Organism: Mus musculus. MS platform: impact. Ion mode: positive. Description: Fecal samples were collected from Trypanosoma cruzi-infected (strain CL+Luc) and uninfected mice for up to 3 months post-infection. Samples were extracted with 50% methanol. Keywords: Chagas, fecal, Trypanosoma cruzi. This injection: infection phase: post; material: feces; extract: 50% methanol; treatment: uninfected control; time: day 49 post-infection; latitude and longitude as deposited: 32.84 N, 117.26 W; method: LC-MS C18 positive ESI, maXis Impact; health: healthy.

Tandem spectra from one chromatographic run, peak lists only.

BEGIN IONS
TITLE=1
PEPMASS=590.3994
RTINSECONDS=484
117.0964 180
131.0740 304
175.1368 108
327.1885 80
411.3618 81
447.3015 110
532.6819 82
554.3734 999
554.8757 701
555.3746 289
END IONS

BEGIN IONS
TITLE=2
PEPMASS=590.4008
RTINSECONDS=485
87.0487 120
117.0944 196
131.0747 392
403.2311 123
411.3609 191
447.2930 127
554.3724 999
554.8736 502
555.3666 334
587.3931 144
END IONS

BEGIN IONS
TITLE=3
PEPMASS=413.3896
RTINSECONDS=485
149.0997 999
150.1055 198
151.0806 413
152.0841 105
175.1175 78
189.0919 60
189.1316 480
190.1381 107
191.1111 132
205.1259 255
END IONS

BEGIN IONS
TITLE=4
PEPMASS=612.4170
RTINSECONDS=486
117.0597 465
117.0959 999
131.0758 617
157.1257 487
175.1364 919
389.2199 577
447.2607 539
563.3453 534
583.4059 685
583.9025 665
END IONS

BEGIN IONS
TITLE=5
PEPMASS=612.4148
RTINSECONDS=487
117.0579 613
117.0962 999
233.1791 424
389.2186 722
389.2533 519
447.2672 548
505.3068 571
563.3364 410
583.3932 796
583.9000 561
END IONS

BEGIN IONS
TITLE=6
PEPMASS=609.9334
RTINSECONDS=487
117.0601 642
117.0950 999
157.1077 447
175.1348 716
233.1801 638
313.1985 531
389.2171 737
389.2479 635
583.3929 929
583.8961 596
END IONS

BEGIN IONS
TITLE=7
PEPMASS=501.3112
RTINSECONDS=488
481.3344 25
498.3655 23
499.2642 21
499.3409 999
END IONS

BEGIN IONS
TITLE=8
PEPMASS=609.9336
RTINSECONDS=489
99.0859 267
117.0962 506
175.1379 375
325.2146 574
326.2164 999
447.2572 282
505.2969 315
563.3383 253
583.9014 299
607.4241 279
END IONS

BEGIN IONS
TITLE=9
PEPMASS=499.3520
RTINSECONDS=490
177.0901 187
481.3310 432
482.3340 144
497.2804 257
497.3286 482
497.3618 999
END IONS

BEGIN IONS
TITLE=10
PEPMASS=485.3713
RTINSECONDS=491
321.2777 226
322.2831 47
331.2632 23
399.3240 27
482.2581 56
482.3694 76
483.3820 999
END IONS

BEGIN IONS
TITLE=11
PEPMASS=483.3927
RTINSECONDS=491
165.0954 120
321.2796 150
322.2827 42
399.3252 110
400.3297 46
451.3555 33
453.3676 32
480.3184 167
481.2597 582
481.3665 999
END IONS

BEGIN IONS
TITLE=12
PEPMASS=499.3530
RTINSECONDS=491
175.1486 185
177.0930 306
496.3557 234
497.2816 453
497.3348 999
END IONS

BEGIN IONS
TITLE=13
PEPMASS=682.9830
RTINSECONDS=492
103.0438 313
117.0953 999
157.1268 313
175.1367 751
233.1776 523
389.2547 243
419.2278 259
447.2924 277
535.3091 277
593.3497 315
END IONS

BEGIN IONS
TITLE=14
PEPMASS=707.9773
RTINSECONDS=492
103.0435 335
117.0953 999
157.1278 372
175.1362 737
186.1282 470
389.2536 346
405.2103 532
579.3344 459
637.3776 368
695.4193 469
END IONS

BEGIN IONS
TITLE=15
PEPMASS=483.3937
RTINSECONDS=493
187.0403 243
321.2786 516
331.2644 116
399.3249 141
453.3750 291
454.3755 124
465.3744 109
480.3192 154
481.2536 626
481.3657 999
END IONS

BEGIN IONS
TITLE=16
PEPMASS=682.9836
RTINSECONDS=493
103.0440 507
115.0791 389
117.0954 999
157.1263 455
175.1364 842
233.1777 326
389.2529 373
535.3073 320
593.3513 337
651.3942 468
END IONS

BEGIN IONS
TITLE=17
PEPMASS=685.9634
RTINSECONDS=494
117.0953 999
157.1075 472
175.1363 810
186.1289 391
233.1774 545
361.1859 434
477.2709 409
535.3065 403
593.3497 412
651.3902 587
END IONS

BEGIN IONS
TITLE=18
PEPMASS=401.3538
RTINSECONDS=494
95.0904 92
97.0696 562
109.0691 999
109.1061 92
110.0731 90
123.0844 173
135.1207 94
177.1319 90
299.2404 155
383.3327 286
END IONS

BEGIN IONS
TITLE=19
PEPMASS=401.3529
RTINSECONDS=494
97.0696 581
109.0695 999
109.1055 85
110.0731 85
121.1058 97
123.0846 144
147.1211 84
177.1309 88
299.2389 155
383.3336 232
END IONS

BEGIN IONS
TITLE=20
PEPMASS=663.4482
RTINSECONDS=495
103.0443 544
117.0948 999
175.1373 528
233.1780 422
331.2077 334
375.2013 477
389.2504 358
433.2427 526
491.2830 394
607.3610 350
END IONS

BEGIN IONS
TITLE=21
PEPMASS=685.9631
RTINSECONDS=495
103.0441 343
115.0809 414
117.0957 930
175.1363 999
186.1292 418
233.1794 360
389.2525 532
419.2242 356
477.2696 422
535.3126 377
END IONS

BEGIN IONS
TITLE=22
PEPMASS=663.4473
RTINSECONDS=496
103.0448 521
117.0954 999
161.0853 421
175.1391 482
433.2433 765
447.2925 504
491.2821 422
549.3208 463
634.4249 421
661.4628 450
END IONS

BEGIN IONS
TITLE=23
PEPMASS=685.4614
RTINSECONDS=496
99.0845 356
117.0950 672
131.0740 796
157.1067 331
157.1261 296
175.1364 999
361.1788 421
389.2567 427
419.2277 308
651.3943 341
END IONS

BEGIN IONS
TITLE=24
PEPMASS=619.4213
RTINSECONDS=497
117.0932 86
131.0742 169
235.2115 79
279.2362 158
307.2291 105
337.2374 999
338.2399 150
540.0016 82
583.3914 286
583.8961 206
END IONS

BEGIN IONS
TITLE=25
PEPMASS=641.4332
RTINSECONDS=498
117.0592 431
117.0960 999
175.1372 547
233.1781 331
389.2138 345
389.2496 304
447.2566 380
563.3433 462
612.4161 604
612.9169 409
END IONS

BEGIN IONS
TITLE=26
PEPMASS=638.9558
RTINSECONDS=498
117.0976 999
157.1259 399
175.1371 489
233.1822 462
389.2517 442
447.2590 275
447.2920 268
581.3812 263
612.4047 316
612.9087 388
END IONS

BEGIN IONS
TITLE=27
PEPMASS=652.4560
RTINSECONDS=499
117.0951 935
133.0906 403
157.1261 403
175.1360 420
419.2644 470
648.9130 891
649.4133 999
649.9076 464
650.0727 435
650.4036 779
END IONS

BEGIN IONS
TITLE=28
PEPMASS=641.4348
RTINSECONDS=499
117.0594 487
117.0958 999
175.1370 701
389.2191 588
389.2514 523
505.3055 753
563.3438 480
612.4152 740
612.9202 476
621.3876 457
END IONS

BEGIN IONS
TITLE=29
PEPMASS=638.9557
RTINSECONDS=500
117.0590 470
117.0954 999
157.1270 482
175.1374 663
389.2180 459
389.2520 580
447.2609 569
505.3013 391
612.4119 841
621.3797 482
END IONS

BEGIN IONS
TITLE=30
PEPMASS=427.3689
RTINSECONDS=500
149.0997 147
163.1156 136
165.0949 999
166.0991 131
177.0958 120
191.1118 141
203.1087 90
205.1267 125
219.1415 64
233.1547 58
END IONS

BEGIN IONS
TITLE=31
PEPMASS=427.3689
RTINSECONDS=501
137.1009 62
149.1002 162
163.1155 98
165.0951 999
166.0993 125
175.1157 79
177.0924 155
191.1124 122
203.1100 65
205.1264 132
END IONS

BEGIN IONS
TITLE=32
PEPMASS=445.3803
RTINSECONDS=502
109.1066 83
149.1010 176
163.1162 85
165.0952 999
166.0990 201
177.0944 130
191.1096 194
203.1105 155
205.1271 152
427.3624 172
END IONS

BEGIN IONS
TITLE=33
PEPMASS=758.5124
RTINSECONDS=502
117.0956 999
157.1238 403
175.1371 799
186.1283 395
233.1777 298
389.2513 318
447.2923 317
507.2802 313
681.3968 326
739.4451 379
END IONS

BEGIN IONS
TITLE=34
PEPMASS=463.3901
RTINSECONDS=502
149.1002 90
163.1150 62
165.0946 999
166.0980 170
177.0940 161
191.1107 144
203.1091 126
205.1263 217
427.3583 230
428.3614 104
END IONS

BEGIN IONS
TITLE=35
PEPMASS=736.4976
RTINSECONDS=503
103.0446 268
117.0954 999
157.1072 296
157.1252 294
175.1367 471
233.1784 363
389.2539 306
447.2945 353
521.2935 282
695.4173 283
END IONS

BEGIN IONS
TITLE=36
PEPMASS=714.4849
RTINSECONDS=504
99.0862 442
117.0954 999
175.1362 777
186.1287 459
233.1771 376
313.2015 397
389.2551 503
447.2927 389
477.2683 431
709.4349 426
END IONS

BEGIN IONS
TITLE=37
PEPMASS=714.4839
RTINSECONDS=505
117.0950 999
157.1089 430
175.1358 854
313.2025 480
389.2528 563
447.2957 507
535.3100 418
593.3493 413
651.3876 460
709.4350 608
END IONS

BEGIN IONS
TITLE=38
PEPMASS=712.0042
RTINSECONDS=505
103.0440 463
115.0804 339
117.0954 999
175.1363 760
233.1780 405
389.2544 438
419.2274 345
477.2721 364
593.3513 330
709.4319 353
END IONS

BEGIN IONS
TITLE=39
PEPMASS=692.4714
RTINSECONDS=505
103.0451 382
117.0954 999
157.1246 376
175.1364 641
233.1790 356
447.2915 314
491.2855 339
607.3693 391
663.4504 326
665.4057 481
END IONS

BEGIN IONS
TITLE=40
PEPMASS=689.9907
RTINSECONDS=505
103.0430 392
117.0952 999
157.1260 273
175.1367 802
186.1278 470
233.1796 348
433.2425 285
491.2843 399
549.3229 242
607.3653 368
END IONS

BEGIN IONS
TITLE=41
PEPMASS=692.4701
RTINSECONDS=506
103.0435 549
117.0954 999
175.1368 781
375.2006 489
389.2527 564
433.2428 516
491.2832 585
549.3268 412
607.3660 495
665.4069 528
END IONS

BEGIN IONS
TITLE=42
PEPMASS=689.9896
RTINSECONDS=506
103.0431 430
117.0948 999
157.1261 290
175.1368 861
186.1284 302
233.1776 400
375.2031 330
433.2426 359
447.2886 366
491.2839 345
END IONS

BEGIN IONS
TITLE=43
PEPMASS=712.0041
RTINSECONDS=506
103.0429 409
117.0958 999
175.1364 765
186.1278 432
233.1779 483
389.2538 448
651.3906 442
708.4759 402
709.1261 630
709.4640 454
END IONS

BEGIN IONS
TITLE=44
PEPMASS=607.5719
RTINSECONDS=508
109.1053 99
135.1214 115
149.1367 131
189.1676 123
203.1831 118
205.1988 109
257.2297 118
285.2610 142
369.3543 999
370.3571 315
END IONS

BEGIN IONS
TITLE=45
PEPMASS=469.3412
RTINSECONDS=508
187.0404 999
188.0456 74
END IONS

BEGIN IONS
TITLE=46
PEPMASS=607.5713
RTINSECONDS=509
109.1051 106
135.1212 120
149.1367 138
189.1668 114
203.1831 136
205.1975 120
257.2294 123
285.2597 151
369.3542 999
370.3572 311
END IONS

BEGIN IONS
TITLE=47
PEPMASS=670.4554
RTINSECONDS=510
117.0593 358
117.0958 999
175.1361 643
186.1297 376
233.1767 443
389.2519 482
447.2585 538
563.3388 418
621.3856 492
641.4368 452
END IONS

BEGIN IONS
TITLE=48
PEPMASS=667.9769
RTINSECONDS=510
117.0956 838
175.1364 523
233.1786 414
447.2627 428
447.2912 422
505.3008 410
664.7653 754
665.1010 999
665.4387 533
665.7681 401
END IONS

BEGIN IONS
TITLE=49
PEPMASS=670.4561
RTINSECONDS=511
117.0579 696
117.0956 872
175.1370 999
186.1263 495
389.2510 638
447.2553 591
563.3419 479
621.3815 521
641.4356 571
641.9439 468
END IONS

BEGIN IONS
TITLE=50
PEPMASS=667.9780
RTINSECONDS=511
117.0946 661
157.1266 287
175.1351 617
186.1283 272
389.2166 359
447.2600 383
664.7629 671
665.0988 999
665.4319 697
665.7678 372
END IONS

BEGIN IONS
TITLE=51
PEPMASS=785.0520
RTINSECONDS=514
115.0800 399
117.0953 999
157.1062 472
157.1255 411
175.1366 934
186.1259 433
233.1783 484
781.0268 368
781.5287 803
782.0237 325
END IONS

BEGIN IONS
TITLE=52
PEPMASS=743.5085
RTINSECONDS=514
103.0427 447
117.0954 999
157.1260 381
175.1370 804
233.1781 475
389.2533 611
447.2944 649
505.3352 480
535.3130 364
593.3494 377
END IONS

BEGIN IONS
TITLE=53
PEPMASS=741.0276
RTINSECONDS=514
115.0800 282
117.0954 999
157.1278 321
175.1365 716
186.1275 322
233.1781 484
389.2529 358
447.2944 380
505.3377 323
709.4329 245
END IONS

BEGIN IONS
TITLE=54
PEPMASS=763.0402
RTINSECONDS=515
103.0433 297
115.0798 308
117.0950 999
157.1253 455
175.1375 759
186.1277 375
233.1767 451
637.3744 294
695.4201 318
759.5148 416
END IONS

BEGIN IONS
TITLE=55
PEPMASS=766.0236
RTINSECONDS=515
117.0948 999
157.1070 577
175.1378 704
186.1291 615
233.1777 389
389.2577 420
447.2953 480
505.3370 357
579.3345 369
695.4172 532
END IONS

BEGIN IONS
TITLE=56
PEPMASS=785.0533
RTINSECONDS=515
99.0850 168
115.0790 147
117.0951 364
157.1272 165
175.1370 346
233.1769 142
681.4051 127
781.0247 277
781.5232 999
782.0310 416
END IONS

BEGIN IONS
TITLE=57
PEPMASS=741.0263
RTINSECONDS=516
99.0856 429
103.0438 270
117.0961 999
157.1081 291
157.1264 346
175.1372 767
233.1785 372
389.2528 328
447.2970 351
505.3336 296
END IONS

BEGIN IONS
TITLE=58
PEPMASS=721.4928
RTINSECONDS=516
103.0435 376
117.0957 999
157.1082 348
175.1369 822
186.1277 377
233.1800 452
389.2544 431
447.2946 523
607.3643 351
665.4090 405
END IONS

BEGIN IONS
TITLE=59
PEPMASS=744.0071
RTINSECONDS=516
99.0848 386
117.0957 999
157.1084 451
175.1370 818
186.1286 534
233.1779 502
313.1995 426
389.2541 673
447.2956 512
505.3380 509
END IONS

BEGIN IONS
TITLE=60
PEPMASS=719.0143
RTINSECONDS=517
99.0856 371
117.0954 999
157.1250 430
175.1363 824
233.1789 481
389.2521 370
433.2434 403
549.3284 385
607.3660 421
665.4152 409
END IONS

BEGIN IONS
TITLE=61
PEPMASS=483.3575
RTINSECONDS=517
481.3661 999
END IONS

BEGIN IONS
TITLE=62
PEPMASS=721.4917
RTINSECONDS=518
117.0953 999
157.1081 413
175.1362 492
186.1278 308
233.1785 359
389.2531 411
433.2468 445
447.2957 343
491.2845 305
505.3385 346
END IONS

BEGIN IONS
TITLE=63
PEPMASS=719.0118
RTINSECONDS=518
87.0498 346
103.0444 476
115.0802 322
117.0961 999
157.1265 450
175.1359 465
233.1792 403
389.2546 398
491.2852 419
549.3262 346
END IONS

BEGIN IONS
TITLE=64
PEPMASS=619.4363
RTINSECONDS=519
99.0861 510
117.0960 999
157.1080 382
175.1380 780
233.1789 398
313.2017 409
389.2530 767
447.2930 472
505.3354 574
597.3402 385
END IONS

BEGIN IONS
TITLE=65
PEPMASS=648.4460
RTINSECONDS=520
117.0967 411
175.1371 289
337.2395 162
447.2891 347
505.3372 158
612.4155 999
612.9199 663
613.4167 190
645.0839 173
645.4179 345
END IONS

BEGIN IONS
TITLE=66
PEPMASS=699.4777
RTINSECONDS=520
117.0953 999
175.1353 753
233.1762 402
389.2514 650
447.2585 444
447.2950 375
505.3051 494
563.3427 683
621.3865 402
670.4596 491
END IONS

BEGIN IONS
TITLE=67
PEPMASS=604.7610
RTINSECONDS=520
117.0958 470
133.0897 395
149.1369 268
175.1390 341
331.2099 256
369.3532 999
370.3573 256
385.3484 556
389.2534 556
447.2940 284
END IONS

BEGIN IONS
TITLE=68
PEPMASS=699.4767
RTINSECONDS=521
117.0588 593
117.0958 999
175.1377 522
389.2171 502
389.2553 729
447.2609 577
447.2960 631
505.3027 594
670.4528 476
679.4265 513
END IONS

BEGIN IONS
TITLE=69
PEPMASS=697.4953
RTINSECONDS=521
117.0955 999
133.0898 392
175.1373 859
233.1787 568
389.2189 480
389.2531 384
447.2613 377
505.2963 368
563.3450 409
670.4597 485
END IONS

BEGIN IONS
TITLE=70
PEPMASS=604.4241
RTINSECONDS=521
117.0956 999
133.0908 658
175.1370 378
331.2106 377
369.3554 407
389.2548 976
447.2955 779
505.3392 559
553.3194 413
563.3795 526
END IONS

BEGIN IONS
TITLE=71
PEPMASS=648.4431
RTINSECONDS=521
117.0957 317
157.1268 293
175.1366 411
389.2538 350
612.4163 999
612.9164 758
644.7479 337
645.0826 750
645.4146 844
645.7544 440
END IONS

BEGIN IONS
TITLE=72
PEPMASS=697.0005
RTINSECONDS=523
99.0860 408
117.0959 930
157.1070 419
157.1267 555
175.1381 999
233.1783 561
389.2169 450
389.2510 599
447.2634 377
693.4741 423
END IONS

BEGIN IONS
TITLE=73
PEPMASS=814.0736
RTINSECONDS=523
99.0860 519
115.0799 436
117.0952 992
157.1260 451
175.1373 999
233.1786 437
389.2523 362
447.2953 381
739.4489 334
810.5501 531
END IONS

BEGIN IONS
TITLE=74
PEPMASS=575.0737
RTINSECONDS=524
117.0949 565
133.0903 359
331.2113 301
349.1853 381
389.2507 354
407.2214 346
447.2908 999
505.3280 400
523.3082 345
563.3730 349
END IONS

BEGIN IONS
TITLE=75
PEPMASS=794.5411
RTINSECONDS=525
117.0952 999
157.1080 429
175.1366 750
186.1285 453
233.1774 394
389.2525 405
447.2957 492
505.3344 491
637.3784 417
695.4210 408
END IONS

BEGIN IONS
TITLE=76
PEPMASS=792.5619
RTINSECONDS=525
115.0789 328
117.0950 999
157.1261 474
175.1365 789
186.1288 373
233.1775 456
389.2523 403
447.2928 393
695.4205 307
753.4606 302
END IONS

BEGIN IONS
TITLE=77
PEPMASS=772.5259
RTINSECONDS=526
99.0852 352
117.0960 999
157.1073 409
175.1371 745
186.1276 359
389.2513 436
447.2940 392
477.2719 379
505.3373 389
709.4351 402
END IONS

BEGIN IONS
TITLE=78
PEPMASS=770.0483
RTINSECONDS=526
115.0803 325
117.0960 999
157.1264 399
175.1369 782
186.1287 303
233.1783 425
389.2533 365
447.2951 315
651.3898 300
709.4348 327
END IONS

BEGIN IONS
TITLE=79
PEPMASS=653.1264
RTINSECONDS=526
99.0849 560
115.0818 513
117.0955 905
133.0910 751
175.1376 999
177.1172 464
233.1802 511
389.2495 593
447.2982 535
650.4224 562
END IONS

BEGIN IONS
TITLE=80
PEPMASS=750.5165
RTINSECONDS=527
117.0956 847
175.1367 574
186.1279 435
233.1780 425
389.2531 495
607.3687 364
723.4499 360
747.4836 653
747.8179 999
748.1526 607
END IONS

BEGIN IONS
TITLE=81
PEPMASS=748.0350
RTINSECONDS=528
117.0960 376
157.1258 196
175.1370 311
233.1786 219
389.2523 234
447.2939 190
744.8472 985
745.1824 999
745.5134 597
745.8533 352
END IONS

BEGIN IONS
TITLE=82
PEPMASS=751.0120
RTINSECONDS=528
117.0957 642
175.1376 495
233.1786 364
389.2539 497
447.2969 455
549.3296 357
747.4850 543
747.8226 999
748.1517 670
748.4976 366
END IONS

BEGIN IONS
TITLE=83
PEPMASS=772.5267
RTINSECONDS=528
117.0955 999
157.1074 384
157.1281 438
175.1364 733
186.1283 440
389.2505 406
477.2704 405
651.3983 405
709.4359 474
767.4803 418
END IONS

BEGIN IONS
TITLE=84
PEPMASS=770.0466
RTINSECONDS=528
115.0803 446
117.0956 999
157.1075 319
157.1250 390
175.1368 685
233.1769 395
389.2542 442
447.2943 294
766.5236 622
767.4865 303
END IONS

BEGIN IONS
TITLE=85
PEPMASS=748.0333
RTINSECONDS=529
115.0801 104
117.0953 190
175.1367 234
186.1287 102
233.1782 103
744.8458 722
745.1830 999
745.5162 674
745.8494 353
746.1869 100
END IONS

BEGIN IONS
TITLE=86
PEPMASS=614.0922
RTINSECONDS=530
117.0961 227
133.0904 139
175.1357 147
389.2541 173
447.2949 145
505.3355 176
610.7354 817
611.0692 999
611.4070 711
611.7349 306
END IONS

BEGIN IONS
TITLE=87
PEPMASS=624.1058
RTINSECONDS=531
87.0484 161
117.0954 343
133.0896 204
157.1257 139
175.1367 264
389.2492 245
447.2931 245
505.3369 178
621.4178 161
622.0302 999
END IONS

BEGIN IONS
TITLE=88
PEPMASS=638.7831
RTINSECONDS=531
117.0942 771
133.0909 660
175.1374 788
233.1778 643
313.1998 518
389.2527 860
447.2921 999
481.2613 645
505.3358 827
563.3750 678
END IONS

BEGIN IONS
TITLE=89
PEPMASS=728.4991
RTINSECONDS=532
99.0850 434
117.0586 382
117.0959 999
157.1075 384
175.1371 884
233.1783 452
389.2519 517
447.2658 448
447.2872 427
505.3049 500
END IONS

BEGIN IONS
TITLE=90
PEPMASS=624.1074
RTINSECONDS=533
117.0956 236
175.1366 187
389.2525 268
437.2345 141
447.2910 276
505.3355 203
553.3199 142
563.3804 172
621.4162 187
622.0285 999
END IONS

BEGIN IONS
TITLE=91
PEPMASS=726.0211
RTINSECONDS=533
99.0863 373
108.0908 315
117.0954 999
157.1265 437
175.1357 697
233.1773 340
389.2505 344
447.2583 332
447.2926 366
563.3443 339
END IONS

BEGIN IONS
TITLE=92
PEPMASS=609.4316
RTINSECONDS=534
115.0791 349
117.0953 999
133.0900 259
175.1382 606
313.2016 268
389.2536 590
393.2110 265
447.2961 596
505.3374 550
563.3766 361
END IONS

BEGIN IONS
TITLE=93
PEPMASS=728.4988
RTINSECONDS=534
117.0603 376
117.0956 999
157.1260 406
175.1369 708
186.1283 325
233.1775 492
389.2556 527
447.2941 612
505.3370 493
563.3539 321
END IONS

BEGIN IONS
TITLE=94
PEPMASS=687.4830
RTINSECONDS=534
87.0483 367
89.0655 473
99.0855 460
117.0972 999
133.0905 925
175.1371 846
177.1151 472
233.1772 468
389.2519 339
447.2908 516
END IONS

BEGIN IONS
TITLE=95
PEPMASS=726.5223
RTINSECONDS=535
99.0853 507
108.0912 430
115.0796 515
117.0954 999
157.1265 496
175.1356 686
233.1782 467
389.2516 509
563.3651 330
722.9979 400
END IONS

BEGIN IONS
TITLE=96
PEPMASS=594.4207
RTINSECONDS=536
117.0949 594
175.1378 456
313.2025 379
331.2155 352
349.1856 372
389.2523 823
407.2270 335
447.2929 999
505.3341 446
563.3768 446
END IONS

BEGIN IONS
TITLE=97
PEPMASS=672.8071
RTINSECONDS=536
99.0843 125
117.0956 199
133.0902 270
175.1358 156
177.1156 106
669.4445 232
669.9525 244
670.4555 999
670.7024 95
670.9594 748
END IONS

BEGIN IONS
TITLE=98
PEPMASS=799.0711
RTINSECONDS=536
99.0855 372
115.0799 357
117.0952 999
157.1256 514
175.1369 893
186.1288 463
233.1781 525
389.2522 462
651.3928 323
796.5182 398
END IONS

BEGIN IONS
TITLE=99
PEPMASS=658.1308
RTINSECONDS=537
115.0802 327
117.0959 999
133.0900 443
175.1370 633
177.1163 408
233.1765 418
389.2527 344
447.2891 377
505.3395 425
655.4339 414
END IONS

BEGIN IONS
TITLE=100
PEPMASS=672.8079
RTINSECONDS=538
117.0950 256
133.0904 259
175.1372 214
389.2503 153
447.2923 145
563.3738 142
669.4376 151
669.9595 166
670.4564 999
670.9584 688
END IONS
